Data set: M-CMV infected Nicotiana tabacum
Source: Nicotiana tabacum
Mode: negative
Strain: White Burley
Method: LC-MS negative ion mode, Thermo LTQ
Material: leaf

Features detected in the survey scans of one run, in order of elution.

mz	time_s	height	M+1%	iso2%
697.7	367	2.8e3	62	-
954.9	367	2.4e3	-	-
683.6	367	2.0e3	-	-
919.7	367	1.3e3	-	-
415.3	367	1.3e3	-	-
385.3	367	9.9e2	-	-
485.5	367	9.5e2	-	-
868.6	367	7.4e2	-	-
864.7	367	7.2e2	-	-
367.3	367	3.2e3	-	-
872.7	367	2.5e3	-	-
823.6	367	1.9e3	-	-
371.2	367	1.5e3	-	-
687.7	367	1.5e3	-	-
639.6	367	1.5e3	-	-
604.7	367	1.2e3	-	-
383.5	367	1.2e3	-	-
294.3	367	1.2e3	-	-
809.8	367	1.2e3	-	-
529.6	367	8.9e2	-	-
792.7	367	3.9e3	-	-
957.6	367	2.3e3	51	-
969.7	367	2.1e3	-	-
663.8	367	1.8e3	-	-
678.8	367	1.6e3	-	-
369.4	367	1.5e3	-	-
563.7	367	1.4e3	-	-
971.7	367	1.2e3	-	-
989.5	367	1.1e3	-	-
800.5	367	1.1e3	-	-
955.5	368	2.9e3	-	-
368.4	368	2.4e3	-	-
682.7	368	2.4e3	-	-
681.6	368	2.0e3	-	-
655.8	368	1.4e3	-	-
315.1	368	1.1e3	-	-
413.2	368	1.1e3	-	-
221.2	368	9.7e2	-	-
913.3	368	3.6e3	-	-
337.5	368	3.0e3	-	-
693.4	368	2.9e3	-	-
750.9	368	2.6e3	-	-
634.0	368	2.0e3	-	-
610.6	368	1.6e3	-	-
507.5	368	1.5e3	-	-
829.6	368	1.4e3	-	-
896.0	368	1.4e3	-	-
905.1	368	1.2e3	-	-
431.5	368	1.1e3	-	-
591.7	368	1.0e3	-	-
755.0	368	9.8e2	-	-
585.6	368	8.5e2	-	-
478.5	368	8.4e2	-	-
207.2	368	7.5e2	-	-
267.3	368	6.9e2	-	-
696.7	369	2.1e3	-	-
407.5	369	1.9e3	-	-
650.0	369	1.8e3	-	-
505.5	369	1.5e3	-	-
930.5	369	1.4e3	-	-
168.1	369	1.4e3	-	-
396.4	369	1.3e3	-	-
852.4	369	9.8e2	-	-
810.9	369	9.5e2	-	-
977.5	369	9.0e2	-	-
898.0	369	6.8e2	-	-
981.7	369	6.5e2	-	-
778.6	369	3.1e3	-	-
956.6	369	2.6e3	-	-
607.4	369	2.3e3	-	-
608.5	369	2.2e3	-	-
901.8	369	2.1e3	-	-
951.5	369	2.0e3	-	-
917.0	369	2.0e3	-	-
933.6	369	1.8e3	67	-
160.1	369	1.8e3	-	-
730.8	369	1.6e3	-	-
920.9	369	1.4e3	-	-
982.8	369	1.4e3	-	-
905.8	369	1.2e3	-	-
411.6	369	1.2e3	-	-
361.5	369	1.1e3	-	-
631.7	369	9.7e2	-	-
188.1	369	8.2e2	-	-
988.7	369	7.9e2	-	-
828.7	369	6.7e2	-	-
893.6	369	5.2e2	-	-
134.3	370	2.9e3	-	-
624.8	370	2.7e3	49	-
943.8	370	2.0e3	-	-
88.1	370	1.7e3	-	-
802.6	370	1.7e3	-	-
651.2	370	1.7e3	-	-
676.8	370	1.6e3	-	-
856.9	370	1.5e3	74	-
954.6	370	1.4e3	-	-
685.4	370	1.2e3	-	-
636.8	370	1.0e3	-	-
670.8	370	9.8e2	-	-
496.7	370	6.9e2	-	-
394.9	370	3.5e3	-	-
609.5	370	1.8e3	-	-
864.3	370	1.6e3	-	-
228.5	370	1.4e3	-	-
689.0	370	1.4e3	-	-
679.7	370	1.3e3	-	-
128.0	370	1.3e3	-	-
871.7	370	1.2e3	-	-
313.4	370	6.4e2	-	-
745.0	371	3.7e3	-	-
845.7	371	3.4e3	-	-
328.5	371	2.1e3	-	-
978.3	371	1.8e3	-	-
680.9	371	1.6e3	-	-
903.6	371	1.3e3	-	-
965.7	371	1.1e3	-	-
945.7	371	9.8e2	-	-
462.7	371	7.9e2	-	-
805.3	371	3.3e3	70	-
708.8	371	2.9e3	-	-
721.7	371	2.7e3	-	-
395.3	371	2.0e3	-	-
689.6	371	1.6e3	-	-
596.6	371	1.6e3	58	-
798.6	371	1.6e3	-	-
921.9	371	1.5e3	-	-
782.5	371	1.5e3	-	-
829.9	371	1.5e3	-	-
902.7	371	1.4e3	-	-
772.7	371	1.4e3	-	-
390.2	371	1.3e3	-	-
970.7	371	1.0e3	-	-
891.7	371	1.0e3	-	-
231.1	371	8.7e2	-	-
235.2	371	8.1e2	-	-
438.5	371	6.6e2	-	-
712.7	372	3.2e3	63	-
106.2	372	2.4e3	-	-
388.8	372	2.1e3	-	-
398.8	372	1.7e3	-	-
353.0	372	1.7e3	-	-
931.3	372	1.4e3	-	-
474.6	372	1.3e3	-	-
259.3	372	1.3e3	-	-
968.8	372	1.3e3	-	-
494.7	372	1.2e3	-	-
961.4	372	1.2e3	92	-
605.0	372	1.2e3	-	-
905.5	372	1.1e3	-	-
947.8	372	8.8e2	-	-
309.4	372	7.8e2	-	-
383.6	372	7.8e2	-	-
132.0	372	7.7e2	-	-
942.4	372	3.5e3	-	-
607.2	372	2.9e3	-	-
780.6	372	2.7e3	-	-
804.7	372	2.7e3	-	-
803.7	372	2.5e3	-	-
144.2	372	2.4e3	-	-
711.6	372	2.3e3	-	-
863.3	372	2.0e3	-	-
278.5	372	2.0e3	-	-
958.9	372	1.9e3	-	-
890.1	372	1.9e3	-	-
895.1	372	1.7e3	-	-
957.5	372	1.6e3	-	-
136.1	372	1.4e3	-	-
944.7	372	1.3e3	-	-
929.6	372	1.3e3	-	-
521.6	372	1.1e3	-	-
971.6	372	1.1e3	-	-
964.8	372	1.1e3	-	-
688.6	372	1.1e3	-	-
824.7	372	1.1e3	-	-
825.7	372	1.1e3	-	-
769.7	372	1.0e3	-	-
439.6	372	9.6e2	-	-
233.2	372	8.9e2	-	-
611.7	372	7.3e2	-	-
870.7	373	3.2e3	-	-
805.6	373	2.9e3	81	-
397.5	373	2.8e3	-	-
701.8	373	2.4e3	-	-
381.5	373	2.3e3	-	-
182.1	373	2.0e3	-	-
953.6	373	2.0e3	-	-
371.0	373	1.8e3	-	-
767.7	373	1.6e3	64	-
907.5	373	1.4e3	-	-
205.2	373	1.1e3	-	-
626.8	373	1.1e3	-	-
673.0	373	1.1e3	-	-
632.3	373	9.6e2	-	-
858.6	373	9.4e2	-	-
479.5	373	8.4e2	-	-
485.4	373	8.1e2	-	-
946.7	373	8.0e2	-	-
640.7	373	5.3e2	-	-
493.6	373	2.2e3	-	-
397.1	373	2.1e3	-	-
